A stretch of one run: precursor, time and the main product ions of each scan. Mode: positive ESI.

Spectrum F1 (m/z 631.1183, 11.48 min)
{"m_z": [631.115, 628.395, 598.379, 588.061, 575.177, 569.548, 562.446, 419.213, 361.257, 335.167, 280.927, 180.009, 174.909, 83.881], "rel_int": [1000, 269, 259, 249, 239, 294, 249, 279, 249, 264, 239, 376, 330, 228]}

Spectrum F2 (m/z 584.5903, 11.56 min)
{"m_z": [584.586, 582.580, 566.541, 565.507, 548.612, 445.962, 343.329, 301.302, 300.283, 282.272, 236.244, 233.191, 173.149, 119.079], "rel_int": [1000, 86, 83, 97, 233, 104, 84, 80, 117, 81, 94, 90, 86, 77]}

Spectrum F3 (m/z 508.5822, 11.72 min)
{"m_z": [508.580, 460.256, 449.675, 433.427, 426.790, 425.797, 416.872, 376.943, 356.785, 254.248, 252.261, 199.075, 172.112, 155.064], "rel_int": [1000, 99, 81, 79, 89, 106, 97, 87, 85, 83, 83, 126, 101, 116]}

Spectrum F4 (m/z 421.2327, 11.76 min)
{"m_z": [419.263, 404.213, 402.212, 350.180, 344.192, 321.141, 267.123, 221.054, 205.898, 172.138, 149.887, 146.981, 138.135, 135.113], "rel_int": [647, 431, 480, 500, 431, 510, 402, 451, 549, 667, 461, 1000, 480, 431]}

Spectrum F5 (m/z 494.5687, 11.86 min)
{"m_z": [494.565, 446.685, 389.071, 362.294, 307.075, 302.256, 301.185, 291.190, 269.296, 237.230, 170.903, 107.085, 103.852, 90.979], "rel_int": [1000, 177, 222, 160, 225, 172, 186, 166, 160, 207, 177, 163, 166, 172]}

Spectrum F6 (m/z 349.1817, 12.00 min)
{"m_z": [349.178, 347.261, 344.302, 335.152, 322.665, 298.776, 292.042, 264.269, 262.118, 251.177, 234.076, 210.120, 188.136, 184.067], "rel_int": [1000, 289, 216, 250, 231, 226, 250, 308, 231, 245, 336, 245, 240, 490]}

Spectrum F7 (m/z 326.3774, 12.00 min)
{"m_z": [326.375, 324.307, 324.124, 307.164, 305.257, 300.133, 227.270, 186.215, 184.204, 158.966, 152.118, 137.831, 126.977, 123.125], "rel_int": [1000, 236, 201, 205, 170, 201, 170, 681, 214, 249, 205, 210, 271, 292]}

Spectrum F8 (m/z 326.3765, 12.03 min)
{"m_z": [326.372, 310.134, 297.146, 277.156, 270.204, 265.085, 228.125, 218.188, 187.003, 186.219, 185.188, 170.991, 149.092, 62.930], "rel_int": [1000, 158, 174, 154, 206, 161, 170, 206, 196, 592, 154, 212, 161, 199]}

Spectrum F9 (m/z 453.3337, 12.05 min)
{"m_z": [435.303, 427.709, 321.134, 301.134, 285.287, 239.148, 210.137, 197.071, 195.090, 188.039, 187.034, 173.112, 160.164, 149.019], "rel_int": [300, 316, 284, 274, 300, 311, 237, 290, 237, 411, 1000, 358, 274, 316]}

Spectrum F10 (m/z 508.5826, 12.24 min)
{"m_z": [506.582, 489.336, 462.994, 448.313, 444.749, 443.337, 443.303, 424.454, 383.831, 279.120, 254.244, 209.127, 123.075, 119.953], "rel_int": [892, 892, 708, 708, 754, 708, 738, 938, 692, 769, 723, 708, 1000, 692]}

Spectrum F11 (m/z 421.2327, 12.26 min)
{"m_z": [421.230, 419.286, 383.262, 376.216, 362.176, 360.789, 321.140, 221.052, 211.862, 184.072, 175.004, 153.047, 131.073, 100.898], "rel_int": [1000, 467, 448, 467, 523, 664, 580, 607, 523, 448, 523, 467, 439, 486]}

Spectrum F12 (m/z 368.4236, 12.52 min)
{"m_z": [368.423, 366.223, 366.159, 354.212, 324.320, 310.122, 309.229, 309.166, 284.838, 271.924, 265.044, 184.081, 99.079, 95.086], "rel_int": [1000, 249, 181, 232, 477, 249, 181, 186, 253, 257, 236, 224, 232, 257]}

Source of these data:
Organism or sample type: Homo sapiens
Instrument: maXis
Extract: ethyl acetate then methanol
Method: LC-MS/MS positive mode, maXis qTOF
Clinical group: cystic fibrosis
Material: sputum
Dataset: Longitudinal CF Sputum Through Exacerbation UPLC-MS/MS
Accession: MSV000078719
